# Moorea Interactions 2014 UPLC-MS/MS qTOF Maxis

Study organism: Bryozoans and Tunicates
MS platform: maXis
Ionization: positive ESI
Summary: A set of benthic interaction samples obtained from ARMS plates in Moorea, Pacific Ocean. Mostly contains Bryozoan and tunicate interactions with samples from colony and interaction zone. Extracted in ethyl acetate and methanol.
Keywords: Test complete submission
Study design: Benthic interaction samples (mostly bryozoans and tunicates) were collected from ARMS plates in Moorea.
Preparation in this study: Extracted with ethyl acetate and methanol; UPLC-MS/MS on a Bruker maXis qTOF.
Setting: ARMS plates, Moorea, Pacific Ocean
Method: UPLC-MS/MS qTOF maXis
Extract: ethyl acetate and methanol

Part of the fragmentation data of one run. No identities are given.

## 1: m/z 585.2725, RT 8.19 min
mz,intensity
55.001,33
189.149,28
209.131,33
211.155,30
244.027,30
257.268,29
276.139,37
279.271,35
288.927,30
289.194,29
320.914,31
402.280,30
421.255,100
422.251,61
428.327,30
447.316,37
455.236,30
528.333,36

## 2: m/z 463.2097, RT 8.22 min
mz,intensity
131.085,56
149.136,44
175.111,50
184.075,52
190.117,79
191.110,49
219.135,49
232.136,48
247.178,47
278.141,100
303.139,49
325.196,46
351.178,64
375.316,48
390.310,52
442.198,62
461.326,99
461.397,57

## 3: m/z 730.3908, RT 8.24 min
mz,intensity
59.991,7
107.944,7
135.002,6
135.116,6
163.160,6
173.130,11
182.909,6
184.074,100
185.078,9
265.265,7
270.234,6
281.296,6
363.279,13
421.192,8
440.296,6
584.804,6
585.511,7
726.550,6

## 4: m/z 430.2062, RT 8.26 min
mz,intensity
77.099,23
91.908,27
123.081,24
136.148,22
145.101,20
148.116,23
153.049,21
159.081,24
160.106,27
191.104,23
210.107,29
318.166,100
319.170,38
373.393,28
383.236,21
387.178,26
426.223,23
427.328,30

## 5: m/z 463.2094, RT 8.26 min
mz,intensity
107.967,82
163.117,69
173.096,64
208.135,73
219.144,66
230.259,66
237.110,67
246.938,87
250.135,63
268.123,72
271.248,63
293.131,69
351.191,64
425.189,84
443.163,69
447.361,76
461.324,100
461.356,81

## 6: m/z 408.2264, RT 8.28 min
mz,intensity
121.103,100
136.077,76
148.111,63
149.098,55
150.091,67
153.069,45
154.945,38
166.121,58
174.932,42
193.141,39
221.176,39
222.111,92
242.936,44
250.174,67
251.052,42
251.181,63
259.192,44
361.206,39

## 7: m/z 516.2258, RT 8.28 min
mz,intensity
183.067,9
202.124,17
220.136,11
221.141,10
230.118,11
248.128,100
249.126,18
266.138,31
267.144,12
344.183,50
345.181,12
400.244,14
404.139,9
404.204,34
405.207,18
456.306,84
457.306,23
506.724,11

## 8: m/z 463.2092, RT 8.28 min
mz,intensity
87.969,60
155.914,68
164.045,60
175.148,76
177.133,60
177.175,65
179.099,62
190.118,85
232.130,97
239.052,74
243.075,62
250.146,100
333.176,66
335.250,62
351.177,82
352.206,68
461.301,68
461.366,71

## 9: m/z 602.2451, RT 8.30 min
mz,intensity
80.920,21
180.186,21
246.154,46
274.151,61
275.150,22
292.152,100
293.154,39
338.265,24
339.266,22
355.292,27
366.216,32
430.220,25
490.236,39
521.385,21
542.345,53
543.351,27
543.367,26
600.434,24

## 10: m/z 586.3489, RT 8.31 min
mz,intensity
213.124,12
218.935,12
226.984,14
228.148,12
270.158,15
284.293,100
285.297,17
289.140,12
301.245,16
317.181,19
321.089,12
335.220,12
345.207,13
402.281,25
420.943,12
421.252,26
516.331,21
517.321,14

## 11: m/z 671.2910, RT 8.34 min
mz,intensity
149.128,76
184.066,100
193.116,78
213.168,78
238.029,76
286.273,75
305.289,94
343.218,83
361.216,71
362.211,84
400.906,78
422.805,71
479.271,84
499.257,73
502.283,71
602.393,71
604.582,76
611.496,81

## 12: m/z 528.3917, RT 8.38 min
mz,intensity
88.082,30
135.048,27
180.953,27
208.068,30
209.911,27
225.081,59
228.245,33
244.227,52
245.234,33
251.225,32
272.258,75
276.176,27
283.268,64
289.137,27
311.294,100
393.290,33
402.284,27
525.776,27

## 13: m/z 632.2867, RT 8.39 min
mz,intensity
91.058,37
107.082,32
163.124,41
209.074,54
223.094,34
226.941,34
233.090,40
251.091,100
269.096,34
277.175,38
278.190,34
325.162,37
326.158,54
463.218,34
569.392,47
575.356,57
576.383,34
629.415,51

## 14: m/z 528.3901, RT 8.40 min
mz,intensity
109.098,40
156.172,37
181.031,43
200.208,50
207.067,94
214.077,38
225.077,58
244.225,100
245.239,44
258.136,37
263.251,43
282.163,58
282.273,38
311.296,85
337.203,38
493.989,45
496.321,51
509.314,38

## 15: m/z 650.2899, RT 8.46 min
mz,intensity
137.062,45
195.139,35
226.950,43
281.319,34
291.162,37
293.154,37
293.284,35
385.169,37
434.361,34
479.315,34
510.491,35
522.430,35
524.523,43
568.408,36
590.402,100
647.380,55
648.368,37
648.435,48

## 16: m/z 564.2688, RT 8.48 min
mz,intensity
109.100,55
133.103,65
184.072,54
193.078,88
207.035,57
276.021,69
344.200,75
345.195,61
347.261,61
392.251,55
394.182,60
504.366,100
514.227,75
548.263,55
561.356,81
561.411,63
561.470,56
562.339,64

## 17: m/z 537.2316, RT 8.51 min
mz,intensity
78.045,26
104.996,22
177.131,33
185.076,40
193.051,28
197.155,22
236.162,22
274.171,24
276.122,22
282.274,23
335.231,23
343.197,22
383.147,27
394.198,23
423.189,35
425.209,21
477.320,47
535.318,100

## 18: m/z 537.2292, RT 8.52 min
mz,intensity
121.068,14
137.129,13
147.040,16
173.085,15
193.074,18
195.063,18
205.141,16
213.074,23
217.132,14
236.125,21
240.089,14
259.208,14
363.177,14
365.279,13
371.167,16
425.212,21
477.320,16
535.315,100

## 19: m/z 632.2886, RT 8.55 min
mz,intensity
153.101,41
177.943,43
226.953,50
251.094,92
270.103,72
308.150,46
325.163,46
328.318,55
421.404,42
547.389,42
569.378,42
575.361,51
629.217,49
629.406,65
629.856,47
630.400,100
630.412,93
630.488,46

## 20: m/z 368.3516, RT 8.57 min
mz,intensity
107.047,79
121.096,88
127.037,68
134.027,68
157.104,82
166.071,84
177.064,80
179.064,79
184.075,63
225.163,84
235.136,79
276.133,91
284.983,89
293.713,100
303.125,71
324.358,80
327.218,86
337.204,79

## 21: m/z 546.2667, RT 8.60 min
mz,intensity
155.009,19
183.063,28
184.074,30
185.081,31
189.062,20
194.889,22
207.072,30
225.076,100
226.081,20
281.185,20
377.200,40
432.242,20
433.252,22
479.285,25
489.318,47
490.316,29
543.427,27
544.362,37

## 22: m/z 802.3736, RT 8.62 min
mz,intensity
125.003,17
135.016,18
174.953,18
175.137,20
184.073,100
185.080,18
186.081,18
204.084,26
280.170,16
281.182,16
378.189,17
437.243,15
489.259,15
589.748,16
619.458,18
633.361,17
732.496,25
744.461,22

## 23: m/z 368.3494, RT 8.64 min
mz,intensity
123.118,74
156.899,89
184.094,100
185.074,87
220.196,91
229.068,74
232.133,24
234.115,91
264.977,65
308.298,65
355.112,100
362.033,85

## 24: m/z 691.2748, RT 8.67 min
mz,intensity
115.100,13
133.093,13
151.102,13
168.075,24
184.072,100
185.074,19
310.239,12
330.286,13
358.297,13
359.318,14
377.206,13
403.279,12
465.163,13
542.847,13
549.497,15
639.605,12
652.108,13
687.939,13

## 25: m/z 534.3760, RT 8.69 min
mz,intensity
123.125,12
137.060,12
144.114,17
180.959,15
194.087,15
208.132,12
222.884,12
225.074,13
227.101,13
234.868,13
256.262,100
257.055,15
280.157,14
318.295,13
329.200,14
363.212,14
494.782,12
516.417,13

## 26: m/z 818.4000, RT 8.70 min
mz,intensity
184.073,100
185.071,9
204.087,18
226.949,10
270.973,11
359.255,10
534.487,11
564.403,13
631.495,12
635.480,15
757.499,15
758.476,10
760.478,13
776.638,10
815.514,11
815.623,17
816.509,12
816.552,15

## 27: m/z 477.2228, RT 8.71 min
mz,intensity
111.125,43
113.133,73
123.043,35
137.106,48
151.154,34
153.057,100
171.054,43
191.184,34
237.120,34
240.081,44
247.095,33
283.177,31
304.169,42
365.198,67
366.194,38
367.190,32
387.284,46
475.330,71

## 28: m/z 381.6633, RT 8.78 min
mz,intensity
113.051,38
121.101,32
124.095,34
135.076,41
136.843,46
143.089,39
184.074,100
184.096,38
203.102,34
264.270,31
269.126,33
293.168,34
323.177,38
333.173,41
343.198,71
362.203,36
379.208,37
379.334,45

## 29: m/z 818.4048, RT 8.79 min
mz,intensity
81.918,8
184.074,100
185.071,9
209.002,8
215.161,9
237.113,8
245.001,13
329.247,8
361.262,9
431.238,8
463.304,8
477.316,8
479.320,9
479.411,8
557.394,10
635.509,11
759.489,25
814.520,11

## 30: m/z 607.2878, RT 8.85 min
mz,intensity
130.964,44
131.051,46
220.775,50
221.118,51
235.063,46
272.133,50
292.205,50
311.309,44
331.206,47
394.877,46
504.368,63
513.452,49
515.347,49
576.380,47
576.905,48
604.417,49
605.414,100
605.511,55

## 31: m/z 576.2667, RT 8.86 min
mz,intensity
131.071,66
132.986,70
188.111,69
199.129,83
213.122,65
227.965,66
248.064,73
301.076,66
329.211,69
351.726,79
503.979,65
506.366,68
517.411,66
566.389,100
571.430,76
573.448,89
574.346,87
574.415,65

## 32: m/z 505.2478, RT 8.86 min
mz,intensity
192.079,52
230.923,39
234.122,46
263.116,44
288.938,47
355.244,46
371.165,76
372.153,41
389.318,46
391.209,87
392.175,41
393.221,100
393.345,48
407.166,46
437.234,39
503.326,86
503.357,67
503.413,47

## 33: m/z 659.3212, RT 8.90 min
mz,intensity
97.066,35
184.072,79
226.957,44
274.144,61
276.160,33
292.192,32
297.097,33
329.229,35
407.218,35
435.245,34
486.382,33
520.583,34
521.492,41
547.322,35
598.404,65
599.433,100
600.455,38
657.410,35

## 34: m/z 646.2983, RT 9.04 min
mz,intensity
152.067,32
232.126,38
234.152,31
278.139,36
280.154,57
283.117,53
298.184,40
372.026,30
472.272,38
477.329,33
584.381,43
586.413,83
587.409,47
589.385,32
643.285,76
643.468,36
644.407,100
644.581,42

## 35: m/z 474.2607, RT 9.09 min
mz,intensity
131.085,16
137.066,18
153.055,54
171.068,44
172.124,20
189.080,18
232.109,16
250.102,40
253.077,18
293.195,16
303.115,17
305.169,19
361.217,18
362.232,100
363.234,39
365.191,58
426.313,16
472.336,32

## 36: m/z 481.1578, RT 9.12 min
mz,intensity
148.113,12
150.102,11
166.132,20
177.161,11
189.012,35
222.113,11
222.148,11
240.265,12
286.314,11
301.141,49
413.262,100
414.271,49
415.261,12
478.323,14
478.362,13
479.330,15
479.369,11
479.420,19

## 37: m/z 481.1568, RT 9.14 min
mz,intensity
97.027,31
131.084,30
153.056,36
161.124,29
176.108,60
184.085,38
222.120,39
237.115,33
257.226,34
283.259,32
287.236,33
301.138,77
302.144,50
365.190,30
389.811,28
392.304,29
413.265,100
414.263,42

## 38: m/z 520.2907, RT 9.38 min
mz,intensity
96.064,15
109.109,21
141.859,17
159.123,15
191.106,59
209.118,25
233.158,16
250.142,100
251.148,26
261.116,16
278.140,46
280.147,21
296.147,25
363.276,17
382.353,15
408.230,17
417.331,19
517.410,21

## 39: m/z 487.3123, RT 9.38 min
mz,intensity
139.071,36
158.963,52
294.061,34
317.146,39
333.286,36
345.207,41
364.174,35
374.232,56
375.293,52
395.747,45
425.238,40
461.239,44
484.423,54
485.233,71
485.344,61
485.382,100
485.433,36
485.449,51

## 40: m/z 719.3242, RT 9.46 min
mz,intensity
125.001,12
135.121,13
160.119,12
184.075,100
197.150,11
221.121,11
226.949,20
284.299,12
361.280,11
390.233,11
428.337,12
573.487,11
589.459,12
629.534,11
679.473,22
715.606,12
716.527,11
717.432,18

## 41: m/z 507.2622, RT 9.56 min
mz,intensity
115.090,14
123.033,11
164.963,11
207.212,11
208.100,12
230.111,11
295.190,12
296.271,13
330.782,11
337.174,15
393.226,51
395.237,20
417.214,11
447.232,15
449.283,11
504.283,12
505.352,100
505.399,13

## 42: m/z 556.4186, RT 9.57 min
mz,intensity
119.092,14
135.009,18
177.050,14
193.885,14
251.209,14
280.276,15
282.140,14
283.263,45
289.130,17
298.291,19
307.329,15
311.297,100
312.300,48
329.315,13
418.369,13
447.297,13
471.287,13
508.287,16

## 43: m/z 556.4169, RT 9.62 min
mz,intensity
135.002,54
135.086,50
188.106,55
193.155,42
216.923,52
226.116,45
283.260,68
311.291,69
339.175,46
345.271,45
421.328,42
425.251,43
455.335,45
521.432,46
523.868,49
552.308,43
554.547,100
554.855,80

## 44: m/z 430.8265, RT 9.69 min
mz,intensity
63.060,15
149.021,20
158.967,73
170.054,19
181.913,22
187.177,17
206.137,16
226.949,100
252.883,16
275.114,21
275.912,17
337.109,16
341.692,19
373.251,17
383.284,17
391.282,21
413.988,18
416.294,18

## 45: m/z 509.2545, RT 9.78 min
mz,intensity
137.130,49
160.892,63
224.276,73
228.236,46
251.148,48
256.266,44
283.258,53
305.141,53
371.250,57
384.336,47
397.235,100
397.286,49
464.818,63
470.339,54
489.304,49
502.032,54
506.329,68
507.341,52

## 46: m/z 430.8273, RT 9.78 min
mz,intensity
92.965,18
101.097,16
109.061,21
123.116,24
158.965,100
159.965,20
197.075,20
203.117,25
205.128,23
226.973,23
231.922,16
249.137,21
291.110,18
296.153,19
311.279,17
322.325,19
403.285,20
429.218,20

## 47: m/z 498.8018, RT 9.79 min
mz,intensity
51.032,16
90.976,12
109.064,23
135.118,13
153.057,13
158.966,100
159.971,16
162.017,17
215.119,12
226.949,26
234.117,12
359.293,13
383.218,13
385.214,15
455.327,12
495.340,23
496.320,37
496.363,20

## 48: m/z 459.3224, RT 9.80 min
mz,intensity
123.079,55
175.146,51
177.104,52
205.171,57
217.103,56
239.127,68
283.257,51
293.128,51
293.172,69
313.189,51
347.262,67
357.249,52
361.751,53
372.871,69
373.336,55
395.187,67
399.250,79
457.398,100

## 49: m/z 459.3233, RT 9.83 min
mz,intensity
56.900,54
140.956,59
149.151,74
153.047,73
273.148,54
276.121,66
303.206,51
331.347,63
363.823,56
371.241,70
373.340,57
395.009,77
399.197,80
403.212,61
428.415,53
443.181,53
457.344,53
457.401,100

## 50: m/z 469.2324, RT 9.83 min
mz,intensity
116.052,65
116.067,54
159.119,44
167.093,42
170.108,46
172.115,100
181.902,57
190.034,49
198.075,59
252.210,55
266.115,44
291.048,43
329.177,82
372.150,52
431.305,46
466.561,44
467.296,57
467.536,46

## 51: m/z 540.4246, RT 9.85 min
mz,intensity
79.972,7
230.248,7
256.264,100
257.269,24
258.280,10
274.275,9
275.274,7
283.264,48
284.296,73
285.295,19
303.302,9
309.866,7
311.297,91
312.296,28
313.309,9
400.243,7
469.328,11
537.326,12

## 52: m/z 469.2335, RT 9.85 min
mz,intensity
109.101,55
118.962,60
122.064,41
137.055,47
157.168,62
172.112,58
219.097,44
250.165,47
268.270,50
286.083,59
307.159,42
329.177,100
337.654,43
386.241,46
393.217,53
399.226,42
403.305,42
467.334,42

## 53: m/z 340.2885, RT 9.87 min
mz,intensity
102.095,57
107.095,43
111.081,65
112.123,63
116.104,64
121.101,45
128.110,45
144.140,71
158.148,54
166.802,100
170.186,70
172.169,51
182.092,69
236.080,66
251.125,46
256.259,51
268.117,42
281.156,43

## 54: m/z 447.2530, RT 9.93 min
mz,intensity
149.042,72
158.969,87
163.150,78
177.088,72
223.092,64
233.114,75
277.074,67
290.157,67
309.118,94
345.190,78
359.260,69
370.859,77
389.198,86
400.160,67
429.260,66
445.214,92
445.272,69
445.366,100

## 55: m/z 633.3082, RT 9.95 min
mz,intensity
158.967,24
160.063,13
206.129,11
221.118,10
226.953,100
244.955,10
247.132,13
317.190,10
338.305,9
374.247,9
375.333,10
447.221,14
521.307,20
522.306,17
571.479,10
574.111,9
631.414,10
631.566,16

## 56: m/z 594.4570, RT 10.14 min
mz,intensity
121.102,22
158.961,47
197.134,25
198.975,24
248.153,28
256.264,32
283.164,28
283.262,68
284.270,23
336.355,25
338.340,100
339.337,33
476.284,25
529.490,22
590.736,26
591.409,24
591.522,24
592.543,47

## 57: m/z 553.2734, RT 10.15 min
mz,intensity
158.968,26
227.000,25
230.924,21
270.268,23
299.251,25
313.182,40
313.236,21
314.180,23
417.213,29
457.338,22
483.358,28
485.357,25
494.270,23
550.631,63
550.691,22
551.320,22
551.359,27
551.627,100

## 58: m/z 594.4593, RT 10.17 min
mz,intensity
119.088,23
226.944,26
246.880,24
256.267,23
275.286,24
283.262,63
284.262,37
285.301,26
291.232,24
313.285,27
338.343,100
339.340,54
361.116,24
367.173,26
421.292,27
585.797,24
591.393,29
594.452,38

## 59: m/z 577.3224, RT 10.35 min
mz,intensity
74.970,26
161.153,27
203.107,25
226.959,27
251.167,36
253.178,24
295.188,49
366.139,25
371.165,29
376.249,28
396.192,25
404.010,24
503.383,25
515.408,28
575.330,37
575.381,38
575.427,100
575.508,35

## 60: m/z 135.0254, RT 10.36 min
mz,intensity
91.054,19
105.056,15
106.064,12
119.060,21
120.084,16
121.089,100
122.021,5
122.084,16

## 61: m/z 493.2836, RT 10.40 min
mz,intensity
123.042,8
223.127,10
236.753,9
239.084,7
240.920,8
261.150,8
269.134,24
270.134,11
279.153,7
381.266,100
382.266,28
383.271,11
404.304,6
427.314,7
427.359,6
435.372,7
491.303,8
491.371,10

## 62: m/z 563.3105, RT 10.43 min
mz,intensity
52.005,19
70.005,20
96.076,19
137.133,25
139.110,19
226.952,100
231.081,19
252.789,21
284.318,20
311.303,37
330.354,27
352.277,19
377.275,21
451.301,22
493.380,26
558.610,19
561.355,31
561.406,65

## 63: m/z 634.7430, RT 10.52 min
mz,intensity
56.040,10
106.956,11
125.973,10
158.967,34
162.955,12
208.065,11
218.122,10
226.952,100
227.949,10
228.950,10
294.937,19
305.848,13
319.142,11
362.926,30
560.517,10
623.649,11
631.519,15
631.568,17

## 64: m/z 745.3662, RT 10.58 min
mz,intensity
123.044,36
184.073,92
208.002,36
226.951,52
233.154,33
264.154,36
359.884,43
594.491,38
678.529,42
701.424,33
701.468,34
702.428,32
742.340,33
742.518,43
742.603,37
743.435,100
743.530,59
743.578,62

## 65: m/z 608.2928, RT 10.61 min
mz,intensity
123.040,62
139.073,71
226.741,68
226.942,63
237.110,68
249.139,62
259.163,78
272.136,69
277.115,69
283.255,68
284.288,62
284.312,100
293.216,62
328.321,63
353.376,71
412.238,62
605.401,100
606.466,66

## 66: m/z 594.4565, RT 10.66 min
mz,intensity
123.042,10
158.120,9
183.131,13
219.025,10
220.183,10
266.237,14
276.258,9
283.266,54
284.271,16
311.290,11
338.338,100
339.357,10
339.390,9
341.191,9
341.316,9
535.235,9
592.361,10
592.410,12

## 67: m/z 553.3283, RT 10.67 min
mz,intensity
97.102,40
113.128,49
155.000,51
181.048,100
182.053,38
193.090,40
226.944,48
252.256,48
274.222,35
282.286,42
283.273,77
311.297,40
367.201,37
377.249,41
471.291,41
550.632,46
551.346,38
551.378,64

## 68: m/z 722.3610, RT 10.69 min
mz,intensity
95.085,32
108.090,29
148.068,35
161.102,35
197.141,35
228.120,33
243.189,31
250.109,28
359.253,100
359.287,30
360.257,52
364.258,42
539.290,27
578.534,36
614.337,27
679.476,39
685.411,29
720.538,67

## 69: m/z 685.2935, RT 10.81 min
mz,intensity
121.119,19
158.968,24
219.213,30
223.037,18
226.954,39
237.216,29
279.141,24
311.255,100
312.248,32
319.228,24
325.267,46
378.278,26
454.346,22
546.496,20
616.494,21
622.542,21
683.565,28
683.622,34

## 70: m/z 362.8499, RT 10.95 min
mz,intensity
90.981,31
148.027,39
158.964,100
203.104,31
224.813,32
226.947,51
243.105,32
248.276,28
295.149,30
304.178,32
305.209,32
319.182,32
320.230,34
347.205,34
360.272,33
361.186,37
361.231,30
361.269,71

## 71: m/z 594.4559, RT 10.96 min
mz,intensity
113.071,65
173.071,73
197.070,70
226.965,75
253.150,63
283.262,97
284.263,63
338.341,100
376.110,79
405.190,62
467.367,63
501.220,68
505.342,61
580.307,69
591.462,75
591.575,68
592.473,69
592.838,69

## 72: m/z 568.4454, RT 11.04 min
mz,intensity
123.042,10
158.964,41
215.236,10
226.950,100
283.263,29
284.295,57
285.300,11
302.315,16
311.294,55
311.338,10
312.323,33
313.345,10
408.246,10
420.857,12
505.910,10
540.252,11
551.550,10
565.627,14

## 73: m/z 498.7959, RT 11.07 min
mz,intensity
57.951,43
146.996,30
158.966,67
191.073,32
197.076,36
226.953,100
227.962,42
251.165,35
277.112,32
293.149,33
363.189,43
366.196,31
369.293,42
375.228,30
418.378,30
433.339,31
471.227,31
496.336,36

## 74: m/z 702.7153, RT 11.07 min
mz,intensity
112.124,11
158.965,17
225.766,10
226.950,100
286.142,15
304.158,20
322.167,25
362.928,20
363.932,12
417.280,10
430.924,17
434.289,26
462.289,26
546.483,10
577.977,10
640.581,12
699.666,12
700.652,13
